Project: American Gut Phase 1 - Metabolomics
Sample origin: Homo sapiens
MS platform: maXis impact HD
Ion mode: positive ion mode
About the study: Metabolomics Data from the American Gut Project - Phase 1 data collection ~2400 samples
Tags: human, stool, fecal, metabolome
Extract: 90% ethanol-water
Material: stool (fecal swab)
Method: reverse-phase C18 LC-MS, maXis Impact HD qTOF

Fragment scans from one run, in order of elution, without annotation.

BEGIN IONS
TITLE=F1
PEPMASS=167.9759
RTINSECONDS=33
84.961 66
89.060 262
116.963 41
124.047 84
132.955 52
143.997 72
151.096 999
152.097 77
153.066 44
161.991 46
END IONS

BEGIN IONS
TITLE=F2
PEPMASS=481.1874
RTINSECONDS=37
161.084 68
300.127 76
354.030 94
387.919 85
398.881 76
421.189 111
441.287 85
448.846 83
449.031 68
481.189 999
END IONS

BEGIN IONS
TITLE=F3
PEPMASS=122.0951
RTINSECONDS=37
105.069 96
122.096 999
END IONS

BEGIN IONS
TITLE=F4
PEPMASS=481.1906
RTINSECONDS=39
149.969 116
166.050 77
188.066 94
294.323 72
331.224 89
332.980 86
337.202 69
369.997 80
464.187 75
481.192 999
END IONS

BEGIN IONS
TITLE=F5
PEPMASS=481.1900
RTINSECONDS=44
163.037 50
214.999 39
222.015 54
232.059 43
275.025 50
280.143 98
357.918 37
375.877 47
431.471 37
481.190 999
END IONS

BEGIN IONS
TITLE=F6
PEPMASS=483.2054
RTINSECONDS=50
152.950 67
203.090 56
321.995 58
367.125 103
432.106 76
439.284 51
443.161 56
463.186 78
466.125 60
481.188 999
END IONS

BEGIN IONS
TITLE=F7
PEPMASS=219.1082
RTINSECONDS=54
90.977 120
160.032 128
173.034 215
176.928 261
193.025 166
196.029 186
214.950 149
215.023 133
217.106 999
219.109 547
END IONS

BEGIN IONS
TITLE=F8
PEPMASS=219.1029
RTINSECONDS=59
90.057 350
105.012 241
152.968 233
158.960 308
168.962 291
172.064 250
177.020 241
201.117 250
217.060 241
217.107 999
END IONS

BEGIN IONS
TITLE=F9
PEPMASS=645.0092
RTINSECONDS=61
221.100 269
241.015 384
288.941 295
310.017 500
312.841 333
434.864 448
438.082 320
554.788 423
628.181 307
645.011 999
END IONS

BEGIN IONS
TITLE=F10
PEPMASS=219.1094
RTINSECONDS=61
121.129 103
136.104 103
154.966 85
183.065 100
195.010 48
202.155 79
209.067 130
212.959 54
217.104 999
219.108 294
END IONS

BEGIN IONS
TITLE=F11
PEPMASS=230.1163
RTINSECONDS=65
122.026 624
149.010 562
172.088 604
183.007 458
188.991 541
190.093 479
211.138 999
215.091 666
216.102 666
END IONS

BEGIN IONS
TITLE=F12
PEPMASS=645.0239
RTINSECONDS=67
234.068 215
306.128 233
324.683 289
360.997 336
429.010 289
465.824 252
479.130 243
555.098 261
587.925 224
645.014 999
END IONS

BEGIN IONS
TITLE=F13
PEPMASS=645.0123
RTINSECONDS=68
254.996 899
290.897 799
371.286 866
406.811 999
419.032 933
447.974 699
489.047 666
501.194 966
587.050 666
643.264 933
END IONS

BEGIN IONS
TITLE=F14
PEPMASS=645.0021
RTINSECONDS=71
163.032 536
175.102 500
426.906 388
479.045 388
485.989 425
513.138 814
556.907 444
560.898 703
612.056 425
645.004 999
END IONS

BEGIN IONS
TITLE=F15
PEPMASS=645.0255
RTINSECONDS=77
148.930 547
288.971 571
327.014 595
370.043 880
383.134 547
396.098 547
411.966 999
535.025 690
571.424 595
573.961 856
END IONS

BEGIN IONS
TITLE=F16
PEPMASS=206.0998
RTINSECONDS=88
117.067 64
118.068 102
144.081 214
146.059 348
147.064 110
159.093 153
170.059 98
188.069 999
189.076 104
190.100 68
END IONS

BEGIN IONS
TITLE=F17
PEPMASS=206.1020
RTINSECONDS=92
118.061 97
130.065 50
132.081 79
144.083 145
146.060 438
147.065 45
159.090 123
170.063 42
188.071 999
189.073 93
END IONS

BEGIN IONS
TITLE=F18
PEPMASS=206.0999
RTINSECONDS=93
118.065 81
132.079 37
144.077 67
146.060 311
159.093 66
160.081 28
176.930 21
188.040 28
188.071 999
189.076 137
END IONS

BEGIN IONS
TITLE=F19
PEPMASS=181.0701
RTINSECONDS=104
123.885 78
124.050 156
125.025 81
126.013 86
149.041 105
157.079 78
157.977 126
162.980 99
175.988 124
181.071 999
END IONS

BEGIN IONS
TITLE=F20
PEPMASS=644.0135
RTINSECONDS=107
177.077 100
325.078 120
334.157 103
373.947 103
447.138 103
466.661 162
567.091 100
567.829 94
603.024 149
644.013 999
END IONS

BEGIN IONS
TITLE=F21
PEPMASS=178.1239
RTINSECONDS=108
89.061 92
91.048 76
101.000 81
105.062 81
119.047 446
122.017 57
131.000 111
136.077 59
171.965 78
178.123 999
END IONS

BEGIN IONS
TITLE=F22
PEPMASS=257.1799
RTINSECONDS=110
89.059 268
133.086 252
134.088 15
151.099 14
177.112 47
195.125 14
221.141 16
239.149 999
240.153 122
241.151 18
END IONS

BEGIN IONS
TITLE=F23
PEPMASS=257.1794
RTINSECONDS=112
89.060 273
133.086 238
134.090 35
151.096 52
177.112 41
195.123 21
239.149 999
240.153 124
241.156 11
END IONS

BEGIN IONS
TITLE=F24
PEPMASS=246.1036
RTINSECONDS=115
123.080 268
124.087 583
163.076 287
172.073 268
181.090 194
210.123 278
212.910 213
237.966 342
246.104 999
END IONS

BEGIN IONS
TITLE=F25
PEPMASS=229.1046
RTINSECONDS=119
85.031 88
112.048 88
112.079 101
116.071 90
148.049 131
151.161 115
181.949 90
186.928 101
204.961 129
229.103 999
END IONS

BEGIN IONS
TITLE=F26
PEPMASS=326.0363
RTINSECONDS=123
188.014 759
233.016 613
261.020 906
279.997 519
284.160 533
293.037 480
295.021 972
303.993 493
307.070 586
308.027 999
END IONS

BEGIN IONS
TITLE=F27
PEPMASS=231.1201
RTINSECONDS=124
124.088 93
138.058 119
143.023 103
147.954 87
160.079 139
196.076 97
202.091 64
204.022 106
213.107 116
231.120 999
END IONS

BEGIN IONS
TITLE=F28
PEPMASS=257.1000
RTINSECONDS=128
116.962 55
122.055 57
142.040 73
177.062 84
193.128 63
202.043 84
205.031 71
216.016 76
239.153 208
257.098 999
END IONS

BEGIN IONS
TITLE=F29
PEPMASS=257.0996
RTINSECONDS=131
79.021 53
151.117 86
173.133 86
177.110 78
183.067 48
185.083 48
197.117 53
230.258 106
239.141 60
257.099 999
END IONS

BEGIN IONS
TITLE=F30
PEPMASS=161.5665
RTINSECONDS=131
100.989 168
126.044 509
133.054 205
135.048 285
137.010 177
139.053 999
141.047 177
145.015 588
148.055 602
149.060 182
END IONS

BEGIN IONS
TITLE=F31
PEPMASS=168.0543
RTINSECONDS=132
84.959 447
109.062 77
126.045 135
135.051 77
139.050 258
139.075 74
143.997 214
148.059 80
149.014 80
168.051 999
END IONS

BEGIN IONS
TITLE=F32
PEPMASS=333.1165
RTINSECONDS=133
122.064 44
137.010 56
177.044 64
207.064 49
207.090 48
214.094 52
251.089 75
278.082 55
309.147 75
333.118 999
END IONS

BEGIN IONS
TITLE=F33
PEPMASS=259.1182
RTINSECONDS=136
98.101 122
106.083 97
170.040 103
175.029 85
202.070 97
231.102 100
235.042 94
243.200 91
246.072 106
259.115 999
END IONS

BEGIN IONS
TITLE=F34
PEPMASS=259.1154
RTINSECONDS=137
88.111 68
91.053 68
166.975 68
192.046 58
212.058 55
217.035 121
221.036 89
239.110 89
253.059 68
259.117 999
END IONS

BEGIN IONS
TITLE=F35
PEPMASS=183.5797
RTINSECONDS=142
113.962 118
126.047 215
139.050 637
145.015 106
148.056 125
158.125 128
159.971 109
161.066 999
163.029 195
169.053 106
END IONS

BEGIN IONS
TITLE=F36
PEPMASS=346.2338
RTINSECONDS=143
89.059 170
133.086 295
177.112 162
221.139 50
239.148 34
283.174 36
327.201 999
328.205 284
329.206 52
344.227 71
END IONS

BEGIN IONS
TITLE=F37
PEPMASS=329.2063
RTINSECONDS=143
89.059 992
90.063 70
133.086 999
134.090 130
177.113 328
178.114 59
221.136 71
239.149 133
283.176 84
327.201 985
END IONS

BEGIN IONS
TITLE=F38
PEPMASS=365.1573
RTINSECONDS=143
305.158 134
306.160 23
307.154 11
363.162 999
365.160 109
END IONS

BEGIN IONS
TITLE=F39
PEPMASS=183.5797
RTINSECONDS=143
113.037 186
113.965 203
126.045 559
139.051 192
145.015 192
159.970 169
161.065 999
162.006 175
163.028 226
181.035 265
END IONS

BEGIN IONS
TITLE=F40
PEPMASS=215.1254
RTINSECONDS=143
97.064 92
103.122 134
136.084 69
149.933 75
151.072 78
151.108 92
158.024 69
163.077 72
171.035 78
215.127 999
END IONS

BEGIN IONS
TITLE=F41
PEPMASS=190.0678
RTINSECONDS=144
129.089 169
139.051 311
145.081 136
148.059 104
161.064 282
168.030 74
168.055 68
171.030 80
190.068 999
END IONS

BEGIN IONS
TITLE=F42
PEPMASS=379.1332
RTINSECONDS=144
145.019 83
201.057 70
216.093 55
223.008 55
233.071 83
251.079 90
277.104 85
319.135 73
377.144 999
379.133 397
END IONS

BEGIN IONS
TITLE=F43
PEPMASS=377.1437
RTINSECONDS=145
86.096 52
143.145 93
144.929 52
207.032 54
260.911 63
269.096 67
305.994 54
319.140 158
375.121 54
377.144 999
END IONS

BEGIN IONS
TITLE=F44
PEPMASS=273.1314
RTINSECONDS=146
81.031 92
82.037 82
133.988 100
147.066 82
150.157 103
157.050 82
194.923 103
198.095 87
256.083 85
273.133 999
END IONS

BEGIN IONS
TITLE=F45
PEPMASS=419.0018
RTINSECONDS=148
163.012 117
198.994 74
200.989 164
202.993 83
227.994 103
236.989 107
238.984 87
240.979 74
308.996 88
419.004 999
END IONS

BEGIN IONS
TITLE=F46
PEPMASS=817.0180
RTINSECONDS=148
221.014 131
236.007 47
240.983 45
365.717 53
419.002 999
419.495 46
420.004 154
421.003 844
421.999 51
422.993 302
END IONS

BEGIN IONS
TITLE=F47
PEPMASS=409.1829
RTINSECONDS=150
195.106 25
205.994 26
231.056 32
262.091 26
317.132 28
339.048 31
348.862 25
364.058 31
407.189 999
409.182 854
END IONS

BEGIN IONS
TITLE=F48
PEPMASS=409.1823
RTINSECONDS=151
136.079 23
271.037 28
283.973 26
290.128 27
329.111 21
349.185 70
361.196 24
363.162 33
407.190 981
409.183 999
END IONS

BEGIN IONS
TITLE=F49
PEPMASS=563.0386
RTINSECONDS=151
237.978 31
292.047 41
293.015 999
294.017 119
295.013 70
299.066 44
311.024 114
313.118 37
450.088 39
481.258 46
END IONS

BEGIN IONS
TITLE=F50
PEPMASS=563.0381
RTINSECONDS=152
85.066 40
271.032 58
293.013 999
294.011 67
295.007 128
351.162 54
363.018 41
481.268 135
482.268 81
518.224 42
END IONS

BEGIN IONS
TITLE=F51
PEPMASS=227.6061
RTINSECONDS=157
132.074 119
139.051 100
145.017 158
161.063 375
163.027 111
181.040 111
183.078 739
205.093 999
207.056 610
225.063 106
END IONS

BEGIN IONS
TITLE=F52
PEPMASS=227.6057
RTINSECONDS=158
103.021 102
145.016 429
148.053 120
161.062 142
163.026 214
181.040 262
183.078 336
189.045 277
205.092 999
207.054 456
END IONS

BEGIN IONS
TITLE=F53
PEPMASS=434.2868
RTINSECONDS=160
89.059 344
133.086 368
177.112 206
221.136 36
371.228 41
415.254 999
416.256 219
417.259 46
432.281 365
434.285 31
END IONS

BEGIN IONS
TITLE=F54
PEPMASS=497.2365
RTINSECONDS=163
119.089 23
249.126 22
287.148 27
305.161 21
317.081 20
407.145 39
420.085 26
472.098 24
495.241 694
497.235 999
END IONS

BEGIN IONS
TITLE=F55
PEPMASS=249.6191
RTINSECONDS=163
145.017 119
161.067 307
174.075 149
181.038 142
183.077 363
189.045 278
205.094 297
207.053 373
227.104 999
233.072 117
END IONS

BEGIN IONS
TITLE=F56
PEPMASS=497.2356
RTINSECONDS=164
155.200 17
174.013 18
222.075 22
248.137 19
275.124 21
437.241 95
438.241 18
477.288 19
495.241 999
497.235 525
END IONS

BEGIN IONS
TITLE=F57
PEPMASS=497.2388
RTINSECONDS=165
437.237 178
438.235 27
495.241 999
497.237 127
END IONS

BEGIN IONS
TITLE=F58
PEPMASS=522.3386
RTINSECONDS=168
89.059 421
133.086 451
177.112 198
221.138 69
265.164 42
503.306 999
504.310 213
505.313 52
520.333 950
522.336 65
END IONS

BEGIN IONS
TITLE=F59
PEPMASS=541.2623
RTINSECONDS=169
182.051 22
185.037 22
246.044 22
274.053 22
303.107 22
313.170 22
538.189 31
539.130 26
539.264 513
541.263 999
END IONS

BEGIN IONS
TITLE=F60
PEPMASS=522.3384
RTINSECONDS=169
87.043 36
89.059 471
133.086 470
177.112 228
221.138 58
503.306 999
504.310 238
505.311 51
520.332 958
522.336 46
END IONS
